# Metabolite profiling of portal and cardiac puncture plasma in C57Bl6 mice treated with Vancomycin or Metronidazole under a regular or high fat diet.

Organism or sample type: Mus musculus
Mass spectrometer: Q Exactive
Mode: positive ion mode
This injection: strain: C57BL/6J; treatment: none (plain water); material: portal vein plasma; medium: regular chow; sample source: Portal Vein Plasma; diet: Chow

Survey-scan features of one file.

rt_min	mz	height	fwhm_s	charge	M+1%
8.52	102.127	2.1e6	2	-	-
8.52	562.339	1.2e6	8	2	53
8.52	214.058	1.1e6	2	1	8
8.52	292.203	9.0e5	4	2	28
8.52	113.070	2.3e5	4	-	-
8.53	146.080	7.4e5	4	1	8
8.54	181.987	2.1e5	12	-	-
8.54	102.127	2.0e6	1	-	-
8.54	197.089	6.5e5	3	1	7
8.54	173.077	2.7e5	14	-	-
8.54	245.074	2.4e5	16	-	-
8.54	213.062	2.2e5	3	1	12
8.54	387.305	2.1e5	4	1	22
8.55	102.127	2.2e6	9	-	-
8.57	153.570	8.3e5	1	-	-
8.57	116.070	2.7e5	10	-	-
8.57	100.111	2.4e5	17	-	-
8.58	154.067	3.0e5	3	2	21
8.58	118.086	3.0e6	4	1	6
8.59	327.111	9.8e5	4	1	17
8.59	288.103	3.6e5	4	-	-
8.59	144.555	2.1e5	4	-	-
8.59	609.251	1.9e5	4	1	42
8.59	343.085	1.3e6	4	1	19
8.59	194.095	2.5e5	3	2	19
8.60	148.096	3.9e5	4	1	7
8.60	272.206	2.6e5	5	1	14
8.61	198.086	8.5e5	4	-	-
8.63	216.062	2.1e6	4	1	5
8.63	160.096	4.6e5	4	1	9
8.63	238.043	2.7e5	3	-	-
8.63	198.052	2.2e5	4	-	-
8.64	221.168	1.3e6	4	2	28
8.64	255.089	1.0e6	3	1	9
8.64	277.071	6.9e5	3	1	11
8.64	293.045	4.7e5	3	-	-
8.64	355.009	4.4e5	6	1	10
8.64	262.127	3.3e5	3	1	12
8.65	584.352	1.3e6	9	2	56
8.65	246.132	6.7e5	3	1	12
8.65	245.159	5.8e5	4	1	12
8.66	256.211	1.0e6	3	1	12
8.67	128.018	1.1e6	2	-	-
8.67	132.076	9.1e5	2	-	-
8.67	110.008	8.7e5	1	-	-
8.67	284.206	4.4e5	6	2	32
8.67	253.182	3.0e5	5	2	30
8.68	85.027	2.6e5	1	-	-
8.68	94.045	9.5e5	5	-	-
8.68	261.142	6.5e5	3	-	-
8.69	192.061	8.2e5	10	1	11
8.69	244.211	2.5e6	4	1	12
8.70	129.019	2.7e5	4	-	-
8.70	111.009	2.7e5	7	-	-
8.70	152.035	1.5e6	8	-	-
8.71	276.117	8.7e5	5	-	-
8.71	130.085	7.1e5	6	-	-
8.71	265.014	2.8e5	4	-	-
8.71	82.537	2.3e5	3	-	-
8.71	308.071	5.2e5	5	-	-
8.71	130.016	3.3e5	7	-	-
8.71	171.042	2.0e5	3	-	-
8.71	159.942	1.9e5	4	-	-
8.72	110.008	1.8e6	6	-	-
8.72	169.045	1.2e6	9	-	-
8.72	242.077	2.1e5	4	-	-
8.72	217.103	2.0e5	19	-	-
8.72	241.998	2.0e5	3	-	-
8.72	429.217	2.4e5	2	-	-
8.72	103.130	2.2e5	16	-	-
8.73	128.018	2.2e6	6	1	4
8.73	205.120	2.0e6	4	-	-
8.73	407.236	1.6e6	3	1	27
8.73	85.028	1.2e6	3	-	-
8.73	112.006	3.5e5	7	-	-
8.73	144.101	2.4e5	3	-	-
8.73	226.103	1.3e6	4	1	15
8.73	145.049	1.1e6	4	-	-
8.73	102.090	2.5e5	3	-	-
8.73	100.111	2.8e5	3	-	-
8.73	354.009	2.0e5	3	-	-
8.74	144.981	3.3e5	22	-	-
8.74	167.030	2.3e5	4	-	-
8.76	117.138	2.1e5	4	-	-
8.77	129.065	4.3e5	4	-	-
8.77	272.206	3.3e5	4	-	-
8.77	204.099	1.9e5	1	-	-
8.77	606.365	1.4e6	7	2	72
8.77	370.997	3.8e5	5	-	-
8.77	248.147	2.2e6	4	1	12
8.77	245.074	2.4e5	8	-	-
8.77	148.132	2.0e5	4	-	-
8.78	262.163	2.5e6	3	1	13
8.78	132.076	5.0e5	6	-	-
8.78	353.007	2.7e5	3	-	-
8.79	166.052	1.5e6	5	1	6
8.79	115.122	2.3e5	9	-	-
8.80	104.106	1.4e6	12	-	-
8.80	159.075	4.3e5	4	-	-
8.80	292.200	2.0e5	3	1	20
8.81	167.012	9.3e5	1	-	-
8.82	125.985	1.6e6	1	-	-
8.82	132.137	3.0e5	3	-	-
8.82	147.114	1.9e5	4	-	-
8.84	196.153	2.0e5	11	-	-
8.85	221.168	2.6e5	3	2	27
8.85	84.959	8.5e5	2	-	-
8.87	584.854	2.0e5	5	-	-
8.88	189.086	3.4e5	4	-	-
8.88	122.546	4.2e5	9	-	-
8.89	296.053	2.0e5	3	-	-
8.89	239.062	2.2e5	4	-	-
8.89	103.038	2.0e5	3	-	-
8.90	152.946	5.6e5	12	-	-
8.90	184.093	2.9e6	4	1	11
8.90	323.215	2.7e6	3	1	16
8.90	163.109	2.7e6	4	-	-
8.90	200.067	5.6e5	4	-	-
8.90	218.084	5.3e5	4	-	-
8.90	162.329	2.2e5	2	-	-
8.90	90.525	1.9e5	6	-	-
8.90	143.996	2.1e6	7	-	-
8.90	142.025	8.0e5	11	-	-
8.90	345.197	6.1e5	2	-	-
8.90	129.978	2.7e5	2	-	-
8.91	125.020	2.2e5	3	-	-
8.91	248.147	2.0e6	5	-	-
8.91	628.377	1.4e6	7	2	62
8.91	126.989	3.4e5	13	-	-
8.91	239.147	3.0e5	10	-	-
8.92	159.942	2.5e5	3	-	-
8.92	170.957	1.9e5	8	-	-
8.92	84.959	1.8e6	5	-	-
8.93	99.531	2.1e5	11	-	-
8.93	249.151	2.5e5	3	-	-
8.94	102.033	5.2e5	6	-	-
8.94	118.064	2.4e5	7	-	-
8.94	176.127	1.3e6	6	1	12
8.94	141.065	9.7e5	5	-	-
8.94	255.942	2.5e5	8	-	-
8.94	111.038	6.3e5	9	-	-
8.94	243.683	2.6e5	2	-	-
8.95	100.075	2.3e5	10	-	-
8.96	243.181	6.8e5	4	1	5
8.96	84.959	1.5e6	2	-	-
8.97	185.022	1.0e6	10	-	-
8.97	176.163	8.7e5	4	1	10
8.97	273.953	2.2e5	8	-	-
8.97	196.153	1.9e5	8	-	-
8.97	171.005	2.0e5	8	-	-
8.98	208.038	1.0e6	7	-	-
8.98	341.288	5.6e5	4	1	24
8.98	143.996	1.9e6	3	-	-
8.99	193.973	4.5e5	9	-	-
8.99	160.036	7.3e5	3	1	9
8.99	606.365	3.9e5	8	2	70
9.00	176.010	5.4e5	4	1	9
9.00	102.033	3.1e5	2	-	-
9.00	173.077	3.0e5	12	-	-
9.00	100.111	2.7e5	67	-	-
9.03	650.892	7.4e5	8	1	17
9.04	102.127	1.9e6	7	-	-
9.05	127.122	3.5e5	4	-	-
9.06	650.390	1.1e6	10	1	30
9.06	158.039	1.9e5	4	-	-
9.07	84.959	9.9e5	6	-	-
9.08	132.101	3.9e5	42	-	-
9.08	156.041	1.9e6	8	-	-
9.08	273.119	9.2e5	4	1	10
9.08	81.017	3.1e5	63	-	-
9.08	258.142	2.6e5	3	-	-
9.08	221.185	1.9e5	1	-	-
9.10	294.211	6.1e5	3	-	-
9.11	276.201	2.1e6	4	-	-
9.11	606.365	3.4e5	2	-	-
9.12	628.377	4.4e5	7	1	31
9.12	100.075	2.2e5	24	-	-
9.13	277.204	2.5e5	4	-	-
9.13	628.879	2.4e5	8	2	57
9.13	173.091	2.3e5	3	-	-
9.16	161.139	7.9e5	1	-	-
9.16	673.405	2.6e5	7	2	42
9.16	159.123	1.5e6	4	1	8
9.16	84.959	7.2e5	4	-	-
9.16	141.113	3.3e5	5	-	-
9.16	672.404	9.0e5	7	2	65
9.16	245.074	2.2e5	143	-	-
9.17	214.084	2.0e5	2	-	-
9.18	104.106	5.8e5	3	-	-
9.18	278.217	4.1e5	4	1	14
9.18	157.169	5.1e5	3	1	11
9.18	243.181	4.8e5	2	2	35
9.19	119.089	1.3e6	3	-	-
9.20	138.054	1.2e6	2	-	-
9.21	102.127	1.9e6	15	-	-
9.21	229.117	5.9e5	6	1	11
9.21	175.118	2.9e5	1	-	-
9.22	104.106	4.4e5	4	-	-
9.22	112.086	3.4e5	1	-	-
9.24	84.959	5.9e5	5	-	-
9.25	160.036	1.9e5	3	-	-
9.25	276.099	1.6e6	5	1	12
9.25	241.029	5.8e5	5	1	9
9.25	298.081	4.1e5	5	1	13
9.25	174.134	2.6e5	4	-	-
9.25	650.892	2.5e5	11	-	-
9.25	217.153	2.0e5	4	1	16
9.27	279.202	4.8e5	4	1	14
9.27	312.164	2.5e6	3	1	14
9.27	292.196	1.7e6	5	1	12
9.27	140.606	7.4e5	4	-	-
9.29	694.415	6.6e5	10	-	-
9.29	468.956	2.5e5	8	-	-
9.29	197.100	6.2e5	4	1	6
9.29	176.115	5.3e5	4	1	5
9.29	450.210	3.5e5	3	1	22
9.29	130.097	2.2e5	4	-	-
9.30	349.228	3.2e5	2	1	19
9.30	104.106	4.2e5	7	-	-
9.31	132.101	1.4e6	5	1	7
9.31	318.211	2.6e6	4	1	13
9.31	287.140	6.6e5	4	1	17
9.31	694.917	4.4e5	9	2	45
9.32	145.104	1.3e6	4	-	-
9.33	189.134	2.2e5	5	-	-
9.34	110.071	5.1e5	2	1	9
9.34	166.083	1.9e5	5	-	-
9.35	158.117	2.3e6	5	1	8
9.35	110.071	5.8e5	5	1	8
9.36	167.012	2.7e6	6	-	-
9.36	125.986	2.6e6	1	-	-
9.36	367.123	4.4e5	4	1	19
9.37	672.905	2.2e5	10	2	44
9.38	84.959	4.0e5	2	-	-
9.38	672.403	3.1e5	11	-	-
9.39	104.106	3.8e5	1	-	-
9.39	171.148	5.8e5	5	-	-
9.39	148.042	4.4e5	4	1	6
9.39	716.428	3.8e5	10	2	78
9.40	178.058	1.4e6	7	1	7
9.41	194.032	2.0e5	5	-	-
9.43	115.086	1.7e6	4	1	6
9.43	155.078	7.5e5	4	-	-
9.43	134.100	6.6e5	4	-	-
9.43	212.102	4.4e5	4	1	13
9.43	483.631	3.5e5	8	3	72
9.43	70.065	2.6e5	3	-	-
9.44	104.106	3.4e5	18	1	8
9.45	89.107	1.2e6	1	1	5
9.45	72.080	8.0e5	2	-	-
9.45	163.143	1.9e5	5	-	-
9.47	72.080	8.8e5	3	1	5
9.47	89.107	1.2e6	3	-	-
9.47	84.959	3.6e5	12	-	-
9.48	179.004	1.3e6	4	1	7
9.49	132.076	3.4e5	1	-	-
9.49	167.012	2.2e6	9	-	-
9.49	125.986	2.0e6	13	-	-
9.49	102.127	1.9e6	6	-	-
9.50	221.148	3.8e5	3	1	9
9.50	135.101	3.1e5	38	-	-
9.50	203.149	4.4e5	3	-	-
9.51	738.442	2.4e5	10	-	-
9.51	132.076	4.9e5	6	-	-
9.51	266.158	4.4e5	3	-	-
9.52	738.943	2.2e5	8	-	-
9.53	102.127	1.7e6	2	-	-
9.53	191.076	6.7e5	4	1	9
9.53	131.089	2.4e6	3	1	3
9.53	129.101	2.1e6	4	1	9
9.53	231.064	5.7e5	4	-	-
9.53	101.107	2.2e5	4	-	-
9.53	293.216	2.0e5	4	-	-
9.54	84.080	2.3e6	4	1	7
9.54	230.156	1.2e6	5	-	-
9.55	185.068	4.9e5	5	-	-
9.55	498.641	3.8e5	8	-	-
9.55	248.111	2.1e5	4	-	-
9.56	205.153	2.5e6	3	1	9
9.56	171.148	6.1e5	14	-	-
9.56	217.153	2.3e5	3	-	-
9.57	204.133	8.9e5	6	1	10
9.57	163.132	7.3e5	90	-	-
9.57	170.091	4.6e5	6	1	6
9.57	498.307	4.0e5	9	-	-
9.57	226.115	3.4e5	4	-	-
9.57	309.163	2.7e5	7	1	17
9.58	143.081	1.8e6	3	1	5
9.59	135.101	2.6e5	47	-	-
9.59	188.127	1.6e6	9	-	-
9.59	203.138	8.1e5	4	-	-
9.60	225.119	1.9e5	4	-	-
9.61	246.154	1.9e5	3	1	10
9.62	109.075	3.2e5	1	-	-
9.64	122.071	2.2e5	1	-	-
9.64	127.105	8.9e5	4	-	-
9.64	171.148	5.6e5	6	-	-
9.65	102.127	1.7e6	3	-	-
9.65	109.075	5.7e5	2	-	-
9.65	191.138	1.5e6	4	1	8
9.67	167.012	1.7e6	2	-	-
9.67	109.075	5.2e5	2	1	7
9.68	125.985	1.6e6	1	-	-
9.69	102.127	1.7e6	2	-	-
9.69	167.012	1.6e6	1	-	-
9.69	125.986	1.6e6	4	-	-
9.69	144.101	1.5e6	4	-	-
9.69	512.982	4.5e5	8	3	72
9.69	122.071	9.5e5	4	1	6
9.70	144.047	1.9e5	5	-	-
9.70	139.122	3.1e5	33	-	-
9.71	260.170	4.4e5	4	-	-
9.71	240.179	2.7e5	389	-	-
9.71	102.127	1.7e6	3	-	-
9.72	138.102	2.1e5	4	-	-
9.73	132.101	2.7e5	5	1	8
9.75	171.148	5.3e5	5	-	-
9.75	176.091	2.6e5	5	1	9
9.76	102.127	1.6e6	2	-	-
9.77	178.085	2.4e5	5	1	11
9.77	125.986	1.4e6	3	-	-
9.78	527.658	3.2e5	9	-	-
9.79	174.159	5.2e5	5	-	-
9.79	498.307	2.1e5	11	-	-
9.80	527.992	2.7e5	9	-	-
9.81	214.084	2.3e5	2	-	-
9.82	435.110	2.3e6	3	1	20
9.82	451.084	4.7e5	3	1	21
9.82	207.068	1.7e6	4	2	17
9.82	102.127	1.7e6	1	-	-
9.82	125.986	1.4e6	1	-	-
9.84	167.012	1.5e6	3	-	-
9.84	204.146	2.1e5	5	-	-
9.85	125.986	1.5e6	10	-	-
9.85	143.154	4.5e5	9	-	-
9.87	163.132	7.0e5	62	-	-
9.87	167.012	1.4e6	7	-	-
9.87	118.086	4.4e5	3	-	-
9.88	171.148	8.2e5	22	-	-
9.88	276.153	2.8e5	5	1	14
9.89	102.127	1.7e6	15	-	-
9.91	542.333	2.5e5	8	3	84
9.92	227.112	9.0e5	5	1	10
9.94	100.075	2.0e5	229	1	9
9.95	241.153	1.3e6	11	-	-
9.96	404.172	8.2e5	4	1	21
9.96	118.086	4.0e5	6	-	-
9.99	143.153	4.1e5	3	-	-
10.00	244.110	2.8e5	4	-	-
10.00	125.985	1.2e6	1	-	-
10.01	84.959	2.3e5	7	-	-
10.03	125.985	1.2e6	2	-	-
10.04	192.073	3.2e5	7	1	7
10.04	124.086	2.5e5	6	-	-
10.05	125.985	1.2e6	3	-	-
10.05	143.153	4.5e5	6	-	-
10.05	527.658	1.9e5	13	-	-
10.07	167.012	1.2e6	2	-	-
10.08	118.086	3.2e5	2	-	-
10.10	167.012	1.2e6	1	-	-
10.10	102.127	1.6e6	2	-	-
10.12	118.086	3.5e5	2	-	-
10.16	75.099	4.6e5	1	-	-
10.16	167.012	1.1e6	2	-	-
10.17	118.086	3.6e5	5	-	-
10.18	125.985	1.1e6	2	-	-
10.18	143.153	4.1e5	3	-	-
10.19	357.210	4.9e5	7	1	18
10.19	139.122	2.5e5	2	-	-
10.21	171.185	6.1e5	350	-	-
10.22	125.986	1.0e6	3	-	-
10.22	355.152	2.0e5	8	-	-
10.22	102.127	1.6e6	12	-	-
10.22	167.012	1.2e6	10	-	-
10.22	161.127	7.1e5	5	-	-
10.22	231.169	3.2e5	5	-	-
10.24	171.148	5.4e5	14	-	-
10.25	118.086	3.0e5	5	-	-
10.25	173.077	2.9e5	40	-	-
10.25	139.122	2.7e5	6	-	-
10.25	177.122	2.5e5	6	-	-
10.26	132.101	2.1e5	10	1	9
10.32	188.115	3.6e5	5	2	19
10.32	118.086	2.8e5	1	-	-
10.34	143.154	4.4e5	63	-	-
10.34	139.122	2.6e5	164	1	11
10.35	113.107	2.7e5	2	-	-
10.36	125.986	1.0e6	7	-	-
10.37	118.086	3.1e5	3	-	-
10.39	113.107	4.9e5	5	1	7
10.41	125.986	9.6e5	2	-	-
10.43	198.123	1.1e6	4	1	9
10.43	118.086	2.9e5	2	-	-
10.46	171.148	5.2e5	4	-	-
10.47	84.959	2.0e5	34	-	-
10.49	135.101	2.3e5	23	-	-
10.51	164.073	5.2e5	5	1	8
10.51	100.111	2.1e5	65	-	-
10.54	167.012	1.0e6	7	-	-
10.56	102.127	1.6e6	26	-	-
